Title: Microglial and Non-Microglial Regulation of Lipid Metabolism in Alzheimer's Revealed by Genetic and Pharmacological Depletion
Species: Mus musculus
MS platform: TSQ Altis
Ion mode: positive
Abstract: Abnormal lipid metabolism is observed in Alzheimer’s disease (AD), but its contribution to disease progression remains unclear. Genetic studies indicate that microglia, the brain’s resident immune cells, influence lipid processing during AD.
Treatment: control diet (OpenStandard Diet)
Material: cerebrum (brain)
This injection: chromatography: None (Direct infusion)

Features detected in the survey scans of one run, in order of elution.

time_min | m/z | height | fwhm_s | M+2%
5.34 | 970.5 | 3.9e5 | 25 | -
5.34 | 856.2 | 2.9e5 | 13 | -
5.34 | 967.7 | 2.7e5 | 6 | -
5.34 | 685.6 | 2.5e5 | 9 | -
5.36 | 713.6 | 5.1e5 | 288 | -
5.36 | 964.2 | 4.3e5 | 11 | -
5.36 | 949.6 | 2.8e5 | 18 | -
5.36 | 908.1 | 2.7e5 | 26 | -
5.36 | 699.2 | 2.4e5 | 14 | -
5.37 | 745.3 | 4.6e5 | 18 | -
5.37 | 655.5 | 4.5e5 | 7 | -
5.37 | 879.8 | 3.2e5 | 21 | -
5.37 | 958.9 | 2.9e5 | 50 | -
5.37 | 944.5 | 2.9e5 | 6 | -
5.37 | 981.7 | 2.7e5 | 272 | -
5.37 | 890.6 | 2.7e5 | 266 | -
5.37 | 926.1 | 2.7e5 | 34 | -
5.37 | 618.5 | 2.5e5 | 300 | -
5.37 | 978.9 | 2.5e5 | 17 | -
5.37 | 963.3 | 2.4e5 | 269 | -
5.37 | 707.8 | 2.4e5 | 9 | -
5.38 | 872.5 | 7.0e5 | 5 | -
5.38 | 830.5 | 3.7e5 | 9 | -
5.40 | 720.6 | 3.9e5 | 26 | -
5.40 | 996.2 | 2.7e5 | 5 | -
5.40 | 979.5 | 2.4e5 | 9 | -
5.40 | 627.7 | 2.4e5 | 11 | -
5.41 | 887.4 | 2.7e5 | 12 | -
5.41 | 875.4 | 2.5e5 | 29 | -
5.42 | 906.5 | 3.5e5 | 29 | -
5.42 | 854.0 | 2.6e5 | 20 | -
5.44 | 893.9 | 4.2e5 | 12 | -
5.44 | 749.7 | 3.8e5 | 6 | -
5.44 | 641.1 | 3.7e5 | 7 | -
5.44 | 975.4 | 2.6e5 | 10 | -
5.44 | 910.5 | 2.5e5 | 14 | -
5.44 | 935.3 | 2.4e5 | 17 | -
5.45 | 973.7 | 4.9e5 | 8 | -
5.45 | 852.7 | 3.3e5 | 10 | -
5.45 | 857.0 | 3.3e5 | 5 | -
5.45 | 927.8 | 2.9e5 | 26 | -
5.45 | 956.1 | 2.8e5 | 10 | -
5.45 | 950.4 | 2.7e5 | 16 | -
5.45 | 953.6 | 2.6e5 | 16 | -
5.46 | 674.1 | 4.3e5 | 10 | -
5.46 | 730.8 | 3.7e5 | 9 | -
5.46 | 930.8 | 3.2e5 | 8 | -
5.46 | 888.6 | 3.0e5 | 22 | -
5.46 | 878.8 | 3.0e5 | 13 | -
5.46 | 880.4 | 2.9e5 | 18 | -
5.46 | 920.4 | 2.9e5 | 7 | -
5.46 | 924.4 | 2.8e5 | 12 | -
5.46 | 732.8 | 2.8e5 | 3 | -
5.46 | 665.4 | 2.7e5 | 26 | -
5.46 | 994.9 | 2.7e5 | 13 | -
5.46 | 965.6 | 2.6e5 | 18 | -
5.48 | 899.8 | 3.7e5 | 6 | -
5.48 | 657.7 | 3.4e5 | 6 | -
5.48 | 902.2 | 3.0e5 | 5 | -
5.48 | 881.8 | 2.7e5 | 13 | -
5.48 | 864.1 | 2.5e5 | 13 | -
5.49 | 873.6 | 4.4e5 | 48 | -
5.49 | 607.4 | 3.9e5 | 4 | -
5.49 | 997.6 | 3.9e5 | 21 | -
5.49 | 687.2 | 3.2e5 | 3 | -
5.49 | 971.5 | 2.8e5 | 11 | -
5.49 | 607.0 | 2.7e5 | 10 | -
5.49 | 885.2 | 2.5e5 | 9 | -
5.50 | 915.1 | 4.0e5 | 11 | -
5.50 | 945.6 | 3.4e5 | 17 | -
5.50 | 939.8 | 2.6e5 | 24 | -
5.50 | 686.6 | 2.5e5 | 30 | -
5.50 | 981.7 | 2.4e5 | 17 | -
5.52 | 675.1 | 6.1e5 | 13 | -
5.52 | 890.6 | 4.3e5 | 14 | -
5.52 | 936.1 | 2.5e5 | 16 | -
5.52 | 973.2 | 2.5e5 | 22 | -
5.52 | 901.3 | 2.4e5 | 15 | -
5.53 | 899.1 | 4.4e5 | 18 | -
5.53 | 615.7 | 4.2e5 | 6 | -
5.53 | 900.6 | 3.5e5 | 10 | -
5.53 | 924.8 | 3.4e5 | 37 | -
5.53 | 853.5 | 3.3e5 | 14 | -
5.53 | 860.8 | 2.4e5 | 11 | -
5.54 | 673.2 | 7.5e5 | 7 | -
5.54 | 825.5 | 5.3e5 | 9 | -
5.54 | 674.5 | 5.3e5 | 21 | -
5.54 | 826.4 | 4.7e5 | 13 | -
5.54 | 714.6 | 4.0e5 | 14 | -
5.54 | 871.5 | 3.1e5 | 13 | -
5.54 | 874.5 | 2.6e5 | 6 | -
5.56 | 675.5 | 6.6e5 | 17 | -
5.56 | 828.4 | 4.2e5 | 11 | -
5.56 | 866.7 | 4.1e5 | 34 | -
5.56 | 862.7 | 3.9e5 | 21 | -
5.56 | 863.6 | 3.7e5 | 34 | -
5.56 | 710.8 | 3.6e5 | 6 | -
5.56 | 961.7 | 3.5e5 | 30 | -
5.56 | 985.6 | 3.1e5 | 31 | -
5.56 | 998.0 | 3.0e5 | 9 | -
